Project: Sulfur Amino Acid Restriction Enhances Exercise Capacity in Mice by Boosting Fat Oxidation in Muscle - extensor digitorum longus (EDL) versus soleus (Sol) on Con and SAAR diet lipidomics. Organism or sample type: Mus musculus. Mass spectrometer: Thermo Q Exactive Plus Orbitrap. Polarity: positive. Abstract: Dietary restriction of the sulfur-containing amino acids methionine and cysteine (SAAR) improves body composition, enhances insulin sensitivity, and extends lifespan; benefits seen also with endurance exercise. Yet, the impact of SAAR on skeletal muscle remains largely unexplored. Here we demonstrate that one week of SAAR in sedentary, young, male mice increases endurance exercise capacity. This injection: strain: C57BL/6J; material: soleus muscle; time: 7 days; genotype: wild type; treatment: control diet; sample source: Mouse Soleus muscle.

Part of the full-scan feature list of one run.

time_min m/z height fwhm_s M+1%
13.35 876.548 9.9e5 8 53
13.35 784.487 6.8e5 7 35
13.35 766.535 6.7e5 10 48
13.35 814.557 5.9e5 11 62
13.35 810.600 3.4e5 8 49
13.37 866.588 6.7e5 8 -
13.37 381.335 3.7e5 8 -
13.39 768.552 2.9e6 12 47
13.39 714.505 2.7e6 12 41
13.39 888.621 5.0e5 14 52
13.42 831.326 7.0e5 12 54
13.42 868.525 5.6e5 14 61
13.44 829.803 8.4e5 10 57
13.46 764.557 1.3e6 12 48
13.46 831.346 4.6e5 7 56
13.49 491.408 1.3e6 10 26
13.49 608.596 7.3e5 17 40
13.49 519.513 7.1e5 12 -
13.49 716.558 4.8e5 17 -
13.51 647.421 1.8e6 11 49
13.51 524.372 5.4e5 10 45
13.51 591.570 3.5e5 15 47
13.53 521.528 2.1e6 11 34
13.53 790.557 1.3e6 12 50
13.53 416.387 6.4e5 11 25
13.53 733.181 4.8e5 17 46
13.56 538.555 2.7e6 11 39
13.56 649.401 5.5e5 12 61
13.56 733.194 4.9e5 11 46
13.56 664.490 4.9e5 10 44
13.56 489.440 4.1e5 10 -
13.56 749.614 3.7e5 8 43
13.58 700.571 7.5e5 10 -
13.60 836.520 3.1e6 10 58
13.60 750.505 8.5e5 10 56
13.60 840.549 5.6e5 10 69
13.60 412.317 5.4e5 12 22
13.60 731.919 5.3e5 12 47
13.60 786.744 3.8e5 15 72
13.63 738.505 1.7e6 10 46
13.63 707.605 1.2e6 11 49
13.63 800.722 8.2e5 11 49
13.63 784.728 6.6e5 14 56
13.63 816.552 6.2e5 10 -
13.63 730.682 4.2e5 11 46
13.63 746.675 3.6e5 10 56
13.65 445.366 2.0e6 15 32
13.65 654.257 1.7e6 7 23
13.65 649.302 1.4e6 8 24
13.65 720.496 1.1e6 10 44
13.65 772.728 9.9e5 12 -
13.65 788.722 9.7e5 12 51
13.65 770.510 8.7e5 11 60
13.65 699.639 8.1e5 8 42
13.65 743.675 5.0e5 11 43
13.65 642.317 4.2e5 8 38
13.65 384.325 4.1e5 10 -
13.65 759.714 3.6e5 14 -
13.67 723.600 1.8e6 11 47
13.67 790.572 1.2e6 8 46
13.67 774.707 7.8e5 12 -
13.67 759.670 6.0e5 10 42
13.67 413.265 5.1e5 10 28
13.67 423.361 4.9e5 11 40
13.67 516.425 4.3e5 7 -
13.69 822.599 2.6e6 8 50
13.69 647.502 8.5e5 8 44
13.69 742.572 8.4e5 8 48
13.69 658.595 7.9e5 14 22
13.69 747.600 7.5e5 7 45
13.69 844.582 7.4e5 6 55
13.69 762.599 6.9e5 7 54
13.69 423.418 6.2e5 12 32
13.69 766.573 6.1e5 8 53
13.69 430.375 5.2e5 12 -
13.69 864.589 5.1e5 6 -
13.69 437.434 3.4e5 10 -
13.72 694.458 2.4e6 6 44
13.72 691.313 8.6e5 6 -
13.72 713.654 6.5e5 6 -
13.72 677.431 3.6e5 6 -
13.74 690.505 1.5e6 7 38
13.74 844.525 5.4e5 22 -
13.76 963.903 1.5e6 24 -
13.76 817.556 5.0e5 11 85
13.76 690.540 4.7e5 7 -
13.76 776.557 3.5e5 11 51
13.81 805.845 2.2e6 12 58
13.81 806.312 4.3e5 12 -
13.83 807.298 2.1e6 17 52
13.83 839.541 7.5e5 12 -
13.83 759.237 6.5e5 15 59
13.86 805.831 2.0e6 11 52
13.86 757.897 7.0e5 14 -
13.86 759.227 5.9e5 10 65
13.86 765.559 4.4e5 12 -
13.86 923.684 4.1e5 15 -
13.86 924.688 3.9e5 12 -
13.88 757.907 6.1e5 17 52
13.88 692.558 5.8e5 15 43
13.88 776.523 4.7e5 14 69
13.90 838.536 1.2e6 12 -
13.90 783.269 5.0e5 11 55
13.90 794.061 3.4e5 10 -
13.93 964.909 9.4e5 26 26
13.93 781.867 5.2e5 8 -
13.95 804.552 2.4e6 8 50
13.95 866.625 6.8e5 8 56
13.95 864.620 5.4e5 11 65
13.95 879.658 4.5e5 15 -
13.97 429.372 2.0e6 11 -
13.97 766.573 1.8e6 8 38
13.97 369.350 1.6e6 10 28
13.97 814.570 1.3e6 12 68
13.97 791.540 9.3e5 11 -
13.97 742.572 7.0e5 14 64
13.97 816.589 6.8e5 10 -
13.97 778.572 6.3e5 10 38
13.97 384.325 4.9e5 8 18
13.97 906.597 4.8e5 10 83
13.97 693.685 3.7e5 12 64
13.99 814.536 3.3e6 10 57
13.99 854.565 3.2e6 10 51
13.99 792.553 2.0e6 8 49
13.99 445.367 7.7e5 17 38
13.99 833.353 5.9e5 8 54
13.99 831.809 3.5e5 12 -
14.02 785.288 4.2e5 15 45
14.02 783.886 4.1e5 11 42
14.02 383.330 3.8e5 11 -
14.04 716.556 8.7e5 7 -
14.04 447.346 5.8e5 11 25
14.04 807.846 4.9e5 8 -
14.04 809.309 4.7e5 26 -
14.06 744.552 7.7e5 10 -
14.06 809.323 4.3e5 12 -
14.09 786.503 3.0e6 11 43
14.09 830.567 2.8e6 12 56
14.09 713.654 2.4e6 12 52
14.09 623.502 2.1e6 10 43
14.09 512.430 1.3e6 8 32
14.09 694.458 1.2e6 10 51
14.09 677.432 9.3e5 10 54
14.09 881.637 4.2e5 12 58
14.09 765.197 4.0e5 12 56
14.09 623.477 4.0e5 7 -
14.09 807.857 3.5e5 14 -
14.11 641.302 3.6e6 10 29
14.11 718.574 2.4e6 14 37
14.11 882.598 1.4e6 11 68
14.11 642.317 8.6e5 7 38
14.11 397.367 7.3e5 10 24
14.11 763.841 3.6e5 10 -
14.13 458.101 5.5e5 8 32
14.13 658.595 4.1e5 25 26
14.13 667.612 3.4e5 17 -
14.16 722.511 1.3e6 10 52
14.16 746.511 4.9e5 22 60
14.18 818.567 3.6e5 10 66
14.20 733.931 6.9e5 8 44
14.20 735.198 5.9e5 8 48
14.20 864.552 4.5e5 8 56
14.20 870.598 3.7e5 8 74
14.22 724.528 9.4e5 11 -
14.22 536.165 8.6e5 8 30
14.22 735.207 6.6e5 11 43
14.25 793.581 3.0e6 6 -
14.25 812.517 2.1e6 11 49
14.25 649.518 1.2e6 11 44
14.27 812.554 1.5e6 10 69
14.29 631.446 6.9e5 10 38
14.29 554.477 6.4e5 8 38
14.29 706.574 6.1e5 7 35
14.32 429.372 2.9e6 24 36
14.32 757.622 1.6e6 11 47
14.32 674.510 7.7e5 10 48
14.32 788.520 4.5e5 8 -
14.34 761.247 8.5e5 14 -
14.34 815.574 4.7e5 19 -
14.36 795.597 1.5e6 11 -
14.39 733.621 2.3e6 12 46
14.39 759.919 1.5e6 10 49
14.43 846.598 1.7e6 14 54
14.43 586.437 9.0e5 12 42
14.43 771.573 7.1e5 8 77
14.43 877.699 3.7e5 14 60
14.46 692.521 1.5e6 10 45
14.46 728.603 1.4e6 11 41
14.46 761.261 1.0e6 12 45
14.46 798.539 7.0e5 14 44
14.48 818.636 5.2e5 11 62
14.50 816.552 3.6e6 10 48
14.50 783.635 1.5e6 10 45
14.50 607.390 8.2e5 11 39
14.50 759.908 6.1e5 7 -
14.50 561.559 4.9e5 10 45
14.50 650.643 4.5e5 17 67
14.50 774.706 3.7e5 21 -
14.52 770.507 3.6e6 10 49
14.52 580.602 3.3e6 8 45
